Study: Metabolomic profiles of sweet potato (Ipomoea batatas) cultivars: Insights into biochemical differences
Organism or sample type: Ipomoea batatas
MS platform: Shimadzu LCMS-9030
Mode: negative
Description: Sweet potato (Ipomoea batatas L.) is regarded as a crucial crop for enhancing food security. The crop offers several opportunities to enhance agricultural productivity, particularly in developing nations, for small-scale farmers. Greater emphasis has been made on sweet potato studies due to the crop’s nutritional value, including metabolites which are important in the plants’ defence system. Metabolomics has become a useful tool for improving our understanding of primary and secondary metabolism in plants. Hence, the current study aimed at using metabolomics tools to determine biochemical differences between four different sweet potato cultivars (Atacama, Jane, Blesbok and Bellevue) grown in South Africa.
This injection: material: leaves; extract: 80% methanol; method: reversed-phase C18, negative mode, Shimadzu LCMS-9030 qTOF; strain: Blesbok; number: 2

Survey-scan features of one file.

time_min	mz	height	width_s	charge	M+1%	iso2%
7.27	716.260	8.4e2	7	-	-	-
7.27	806.208	1.9e3	2	1	69	-
7.27	596.044	1.4e3	2	-	-	-
7.27	580.137	1.1e3	4	-	-	-
7.27	595.580	1.0e3	3	-	-	-
7.27	581.176	9.0e2	3	-	-	-
7.27	581.411	8.3e2	5	-	-	-
7.28	731.266	2.4e3	8	1	37	-
7.28	595.524	1.0e3	5	-	-	-
7.28	649.276	9.3e2	11	-	-	-
7.28	596.613	9.1e2	2	-	-	-
7.28	783.245	8.5e2	9	-	-	-
7.28	580.410	1.3e3	2	-	-	-
7.28	769.252	1.0e3	3	1	52	-
7.28	595.407	9.2e2	5	3	167	-
7.29	580.395	1.1e3	6	-	-	-
7.29	434.184	9.3e2	4	-	-	-
7.29	595.624	8.6e2	2	-	-	-
7.29	579.536	1.2e3	2	-	-	-
7.29	117.928	1.2e3	8	-	-	-
7.29	595.539	1.1e3	1	-	-	-
7.29	407.149	9.2e2	9	-	-	-
7.29	719.259	3.1e3	5	1	56	42
7.29	579.099	1.5e3	1	-	-	-
7.29	422.144	1.2e3	5	-	-	-
7.29	423.228	1.1e3	5	-	-	-
7.29	579.497	8.6e2	2	-	-	-
7.30	112.985	1.7e3	6	-	-	-
7.30	423.148	1.2e3	5	-	-	-
7.30	579.851	1.1e3	3	-	-	-
7.30	452.923	9.4e2	5	-	-	-
7.30	399.117	8.4e2	8	-	-	-
7.30	464.152	2.7e3	6	-	-	-
7.30	595.455	2.7e3	2	-	-	-
7.30	375.149	2.0e3	6	-	-	-
7.30	425.270	2.0e3	5	1	35	-
7.30	580.204	1.4e3	2	-	-	-
7.30	923.523	1.3e3	4	1	68	-
7.30	580.113	1.2e3	2	-	-	-
7.30	192.929	9.6e2	8	-	-	-
7.30	579.562	8.9e2	1	-	-	-
7.31	659.366	1.8e3	6	-	-	-
7.31	406.146	1.8e3	11	-	-	-
7.31	599.411	1.1e3	9	1	56	-
7.31	595.188	9.8e2	2	-	-	-
7.31	725.356	9.2e2	5	-	-	-
7.31	595.615	8.8e2	2	-	-	-
7.31	278.221	2.8e3	5	-	-	-
7.31	493.136	2.3e3	6	-	-	-
7.31	422.231	2.1e3	6	-	-	-
7.31	580.433	1.8e3	3	-	-	-
7.31	561.125	1.3e3	5	-	-	-
7.31	313.167	1.2e3	15	-	-	-
7.31	799.252	1.2e3	7	-	-	-
7.31	596.475	1.1e3	2	-	-	-
7.31	579.084	1.0e3	2	-	-	-
7.31	536.389	9.6e2	5	-	-	-
7.31	596.151	9.2e2	3	-	-	-
7.31	441.254	2.9e3	6	-	-	-
7.31	659.467	1.6e3	8	1	52	-
7.31	567.285	1.2e3	4	-	-	-
7.31	654.361	9.7e2	5	-	-	-
7.31	579.957	9.2e2	2	-	-	-
7.31	295.228	8.6e2	5	-	-	-
7.32	640.370	2.3e3	6	-	-	-
7.32	144.923	1.9e3	8	-	-	-
7.32	248.961	1.7e3	5	-	-	-
7.32	533.289	1.5e3	6	-	-	-
7.32	132.923	1.4e3	9	-	-	-
7.32	384.936	1.1e3	5	-	-	-
7.32	457.373	1.1e3	7	-	-	-
7.32	579.152	3.3e3	3	1	50	-
7.32	535.387	2.3e3	6	-	-	-
7.32	316.948	1.3e3	6	-	-	-
7.32	636.371	9.0e2	6	-	-	-
7.32	595.168	2.3e3	3	-	-	-
7.32	580.417	1.6e3	1	-	-	-
7.32	495.133	1.2e3	5	-	-	-
7.32	683.468	9.5e2	8	-	-	-
7.32	629.112	9.2e2	6	-	-	-
7.33	465.154	9.9e2	6	-	-	-
7.33	595.104	9.6e2	2	-	-	-
7.33	716.267	8.3e2	2	-	-	-
7.33	397.120	2.1e3	8	-	-	-
7.33	596.412	1.0e3	2	-	-	-
7.33	580.132	8.6e2	1	-	-	-
7.33	398.115	2.8e3	7	-	-	-
7.33	696.371	1.4e3	6	-	-	-
7.33	445.132	1.1e3	6	-	-	-
7.33	323.189	9.5e2	6	-	-	-
7.33	687.494	9.0e2	11	-	-	-
7.33	660.368	8.4e2	5	-	-	-
7.33	946.489	8.3e2	4	-	-	-
7.34	428.147	1.0e3	7	-	-	-
7.34	809.499	2.2e3	5	1	52	45
7.34	576.333	9.9e2	7	-	-	-
7.34	579.446	1.8e3	2	-	-	-
7.35	475.263	1.6e3	5	-	-	-
7.35	580.431	1.3e3	2	-	-	-
7.35	938.458	1.0e3	4	-	-	-
